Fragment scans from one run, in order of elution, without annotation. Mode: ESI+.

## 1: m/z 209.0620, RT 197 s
121.0661 100
149.0598 41
77.0371 40
91.0545 40
93.0693 33
103.0518 25
131.0490 23
150.0615 14
81.0368 13
105.0639 11
81.0708 11
122.0690 9
79.0532 9
107.0480 8
133.0667 7
109.0667 7
177.0576 7
148.0657 6

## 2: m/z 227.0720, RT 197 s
121.0640 100
149.0608 34
93.0684 29
91.0520 19
77.0403 18
81.0695 18
131.0491 16
79.0538 10
122.0674 10
103.0563 9
177.0566 8
105.0717 6
119.0491 5
145.9310 5
107.0482 4
146.0371 4
81.0340 4
94.0828 4
163.9449 4
56.0661 4
159.0457 3

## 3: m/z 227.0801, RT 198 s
121.0653 100
149.0608 58
93.0699 31
91.0537 23
103.0537 14
77.0390 14
81.0711 10
131.0539 9
81.0329 8
122.0691 7
159.0454 7
105.0664 6
150.0622 6
94.0714 5
107.0537 4
91.1209 4
177.0527 4
120.0510 3
119.0511 3
94.0394 3
135.0742 3
163.0786 3

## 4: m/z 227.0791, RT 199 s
121.0649 100
149.0625 45
93.0705 39
77.0368 24
91.0542 21
79.0534 17
103.0565 14
131.0513 14
81.0688 12
159.0434 9
94.0732 8
122.0689 7
105.0671 6
150.0588 6
120.0513 6
177.0504 6
81.0320 5
133.0725 4
105.0405 3

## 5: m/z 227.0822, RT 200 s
121.0637 100
149.0590 39
93.0704 24
77.0379 15
91.0555 15
81.0683 12
103.0534 12
122.0655 10
79.0567 8
105.0707 7
134.0372 5
131.0475 5
107.0513 4
95.0486 3
53.0385 3
133.0622 3
159.0457 3
150.0611 3
143.0174 3
115.9414 3
73.9665 3

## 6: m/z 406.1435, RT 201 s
149.0596 100
209.0804 91
177.0539 80
191.0721 18
159.0426 17
181.0873 15
210.0832 13
121.0662 12
178.0589 12
150.0631 12
179.0720 8
227.0936 8
81.0705 6
162.0086 6
207.0701 5
79.0546 5
211.0858 5
161.0588 5
192.0729 5
131.0535 4
163.0763 4
85.0334 4
122.0664 4
164.0640 3
229.1016 3
127.0410 3
262.1133 3
99.0116 3
103.0507 3

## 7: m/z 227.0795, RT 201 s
121.0643 100
149.0600 47
103.0535 37
93.0692 35
91.0530 30
79.0538 19
77.0384 19
122.0691 14
131.0459 14
81.0712 9
177.0499 7
150.0658 7
107.0505 6
159.0393 6
81.0333 5
105.0668 5
119.0443 5
145.9273 5
105.0462 5
176.0468 4
148.0720 4
78.0327 4
186.9704 4

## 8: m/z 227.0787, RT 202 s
121.0640 100
149.0593 49
91.0532 26
93.0729 26
103.0542 23
81.0705 17
131.0474 14
77.0398 14
122.0689 11
119.0477 9
81.0332 8
79.0532 8
107.0480 7
95.0466 5
148.0533 5
133.0637 5
86.0957 5
159.0495 4
119.1072 4
115.0512 4
163.9427 4
105.0470 4
161.0657 4
191.0674 3
143.9526 3
177.0569 3
111.0469 3

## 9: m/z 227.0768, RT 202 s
121.0642 100
149.0588 43
93.0683 40
103.0539 32
91.0554 28
81.0714 21
77.0400 14
107.0480 12
119.0459 11
131.0505 10
79.0557 10
159.0433 9
95.0461 8
71.0107 7
105.0657 6
177.0779 6
81.0357 6
135.0683 6
133.0593 5
191.0741 5
122.0677 5
92.0573 5
78.0439 5
147.0383 5
137.0564 4
145.0590 4
94.0721 4

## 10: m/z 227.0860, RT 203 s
121.0647 100
93.0707 43
149.0588 42
91.0547 17
103.0541 17
131.0488 12
81.0725 10
77.0406 9
71.0107 8
122.0680 8
105.0684 8
107.0508 8
150.0593 7
79.0548 6
81.0333 6
105.0427 5
177.0531 5
159.0426 4
119.0508 4
177.0951 4
134.0330 4
191.0616 3
118.9424 3
117.0672 3
94.1016 3

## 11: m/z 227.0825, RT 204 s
121.0644 100
149.0608 39
93.0704 30
91.0548 26
103.0533 24
77.0377 19
122.0664 13
81.0702 11
79.0550 10
131.0508 9
105.0428 8
133.0609 7
95.0457 6
159.0438 6
81.0339 6
94.0740 6
105.0812 5
119.0491 4
150.0662 4
82.0727 4
97.0642 3
120.0524 3
191.0643 3
132.0544 3
147.0433 3

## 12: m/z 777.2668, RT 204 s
227.0904 100
209.0801 76
228.0927 11
149.0568 9
210.0842 9
181.0904 7
177.0579 6
191.0767 3
163.0640 3
150.0621 2
325.1082 2
371.1270 2
182.0855 2

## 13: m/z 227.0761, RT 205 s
121.0645 100
149.0608 43
93.0702 40
91.0538 26
77.0393 22
103.0546 20
159.0450 13
105.0713 11
122.0672 10
79.0538 9
81.0694 8
131.0485 8
107.0524 8
81.0338 5
105.0326 5
95.0516 4
94.0760 4
93.0420 4
99.0056 4
119.0536 4
109.0234 3
71.0108 3
102.0621 3
53.0373 3
177.0520 3
104.0554 3
163.0626 3
117.0708 3
165.0834 3

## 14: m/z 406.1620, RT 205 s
149.0600 100
209.0797 88
177.0546 73
181.0859 23
227.0895 19
191.0695 19
121.0647 14
210.0842 11
178.0573 10
150.0674 7
179.0737 7
105.0698 6
145.0505 5
133.0682 4
159.0469 4
163.0739 4
211.0863 4
79.0594 4
321.1584 3
85.0280 3
127.0430 3
131.0339 3
91.0512 3
83.0923 2
149.1181 2
167.0712 2
94.0722 2
123.0662 2
153.0866 2
228.0942 2
147.0486 2
216.0774 2

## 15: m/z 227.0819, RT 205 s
121.0655 100
93.0705 55
149.0597 54
91.0533 36
77.0377 27
103.0551 14
79.0522 12
81.0674 9
131.0545 9
105.0688 7
122.0662 5
81.0349 5
159.0416 5
104.0602 4
94.0804 4
161.0671 4
148.0481 4
107.0509 4
151.0416 4
163.0777 4
105.0420 3
119.0844 3
157.0415 3
150.0577 3

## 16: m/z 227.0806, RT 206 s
121.0640 100
149.0586 48
93.0694 34
91.0539 21
103.0551 16
81.0679 14
131.0497 12
77.0360 12
79.0553 9
159.0434 7
94.0732 7
107.0478 6
122.0697 6
71.0105 5
81.0344 4
150.0598 4
105.0409 4
53.0365 4
177.0553 4
138.1165 4
78.0425 3
119.0457 3
167.0670 3
72.9383 3
105.0679 3
109.0622 3
163.0777 3
111.0414 3
132.0565 3

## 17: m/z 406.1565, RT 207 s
149.0595 100
209.0806 95
177.0545 75
181.0843 27
191.0737 20
121.0640 18
227.0964 11
150.0613 9
159.0453 8
178.0605 8
162.0220 7
179.0698 6
85.0279 6
210.0876 6
145.0522 5
91.0539 4
229.1006 4
163.0698 4
81.0689 3
127.0355 3
192.0941 3
195.0632 3
333.1348 3
71.0075 3
160.0461 3
93.0701 2
182.0876 2
228.0903 2
153.0966 2
99.0021 2
249.0215 2
122.0694 2
119.0491 2
262.1148 2
353.1174 2

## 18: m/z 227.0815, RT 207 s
121.0647 100
149.0593 53
93.0694 38
103.0546 31
91.0544 20
77.0381 17
131.0465 16
81.0675 12
122.0673 12
107.0442 9
159.0443 7
79.0557 7
177.0516 5
119.0485 4
111.0451 4
104.0570 4
120.0610 3
150.0639 3
147.0460 3
109.0813 3
132.0548 3
134.0294 3
179.0674 3
94.0723 3
133.0719 3
105.9498 3
151.0891 3
191.0631 3
92.0543 2

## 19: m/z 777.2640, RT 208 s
227.0910 100
209.0803 68
228.0942 13
210.0815 11
177.0532 7
149.0600 6
325.1113 4
181.0854 4
191.0711 2

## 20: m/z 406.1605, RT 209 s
149.0595 100
209.0815 89
177.0550 58
191.0672 28
181.0846 21
121.0640 16
227.0902 14
159.0448 11
210.0841 10
178.0591 8
150.0625 8
179.0697 7
103.0559 5
162.0208 5
167.0677 4
122.0696 3
163.0785 3
79.0528 3
81.0712 3
135.0823 3
85.0338 3
106.0710 3
195.0637 3
229.1017 2
97.0240 2
207.0781 2
93.0717 2
105.0698 2
151.0729 2
193.0826 2
73.0271 2

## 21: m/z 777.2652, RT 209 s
227.0913 100
209.0812 70
228.0923 17
177.0520 9
210.0867 8
149.0606 7
191.0708 4
181.0845 3
325.1216 3
371.1360 2

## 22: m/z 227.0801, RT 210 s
121.0648 100
93.0702 42
149.0587 41
77.0381 24
91.0552 20
81.0704 20
103.0557 13
122.0700 12
131.0493 9
105.0708 8
159.0407 7
107.0538 5
177.0587 5
105.0426 5
81.0350 5
79.0522 4
95.0805 4
150.0596 4
78.0443 4
104.0542 4
95.0495 3
82.0772 3
81.1007 3
115.0474 3
133.0669 3
92.0609 2
131.0833 2
153.0557 2
178.0697 2
191.0627 2

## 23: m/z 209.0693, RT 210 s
121.0645 100
77.0371 60
149.0599 58
93.0692 33
103.0544 32
91.0552 26
122.0679 17
131.0477 17
81.0688 15
81.0331 14
150.0620 13
105.0687 11
159.0519 9
79.0526 7
95.0505 6
133.0770 6
135.0708 6
119.0526 6
78.0422 5
104.0688 5
92.0529 5
177.0521 5
125.0272 4
144.8568 4

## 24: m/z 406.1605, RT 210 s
149.0603 100
209.0816 88
177.0547 74
191.0702 23
227.0894 15
121.0661 13
181.0874 13
150.0606 12
159.0438 10
178.0542 9
210.0844 9
179.0738 7
79.0535 6
163.0838 6
162.0210 6
131.0479 5
228.0887 5
105.0777 4
85.0380 4
73.0315 4
211.1036 3
195.0638 3
192.0774 3
229.1015 3
95.0839 3
151.0724 2
153.0849 2
86.0365 2
182.0890 2
351.1852 2
153.0482 2
183.1977 2

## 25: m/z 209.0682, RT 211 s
121.0650 100
93.0706 51
149.0593 43
91.0532 41
103.0541 37
77.0377 27
79.0539 16
122.0702 16
81.0670 8
120.0598 8
159.0443 8
108.0583 8
131.0485 8
95.0518 8
150.0648 8
105.0670 6
104.0558 5
107.0480 5
132.0506 5
94.0695 5
92.0588 5
133.0664 4
81.0323 4
119.0750 4
135.0811 4

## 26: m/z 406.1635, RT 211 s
149.0600 100
209.0799 80
177.0551 63
181.0863 21
227.0930 18
191.0693 17
150.0646 12
210.0860 11
85.0277 11
121.0646 9
178.0562 7
179.0670 6
163.0737 6
159.0420 5
162.0189 4
192.0703 4
79.0541 4
127.0379 4
209.1506 3
211.0909 3
131.0507 3
175.0398 3
97.0269 3
182.0834 3
80.0554 2
228.0930 2
149.1323 2
81.0320 2
81.0753 2
193.0795 2

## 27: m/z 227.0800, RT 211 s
121.0643 100
149.0604 43
93.0698 22
91.0537 19
77.0388 15
131.0475 15
81.0688 14
103.0541 13
81.0336 9
79.0549 8
122.0676 7
109.0644 6
177.0528 6
107.0486 5
105.0710 4
95.0466 4
94.0727 4
133.0652 3
169.1048 3
131.0950 3
150.0558 3
65.0408 3
143.0252 3
68.9970 3
159.0445 3
111.0508 2
163.0779 2
191.0759 2
128.9899 2

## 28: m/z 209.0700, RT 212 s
121.0647 100
149.0605 43
103.0544 42
91.0541 41
93.0700 37
77.0390 37
122.0731 12
79.0539 10
131.0468 10
81.0702 10
78.0405 7
150.0658 7
135.0747 6
95.0483 6
81.0331 6
92.0583 6
159.0430 5
107.0733 5
80.0681 5
177.0497 4
115.0554 4
106.0317 4
97.0647 4
134.0402 4

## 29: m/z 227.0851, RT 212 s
121.0655 100
149.0609 42
93.0700 29
103.0523 24
91.0536 21
131.0479 17
77.0392 15
81.0705 12
79.0546 12
105.0682 8
177.0566 6
122.0677 6
159.0423 6
150.0666 6
81.0332 5
128.9514 4
91.9026 3
107.0469 3
111.0407 3
94.0713 3
104.0617 3
133.0617 3
53.0721 3
147.0814 2
161.0541 2
191.0617 2
83.0049 2
151.0746 2

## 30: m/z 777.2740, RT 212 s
227.0905 100
209.0805 88
228.0953 13
210.0829 11
177.0563 8
149.0594 7
181.0867 5
191.0707 4
371.1298 4
325.1104 3
163.0630 3
229.0977 3
145.0503 2

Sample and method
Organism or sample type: Eremophila abietina
Acquired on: micrOTOF-Q II
Setting: eremean
Material: leaf extract
Phylogenetic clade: h11
Data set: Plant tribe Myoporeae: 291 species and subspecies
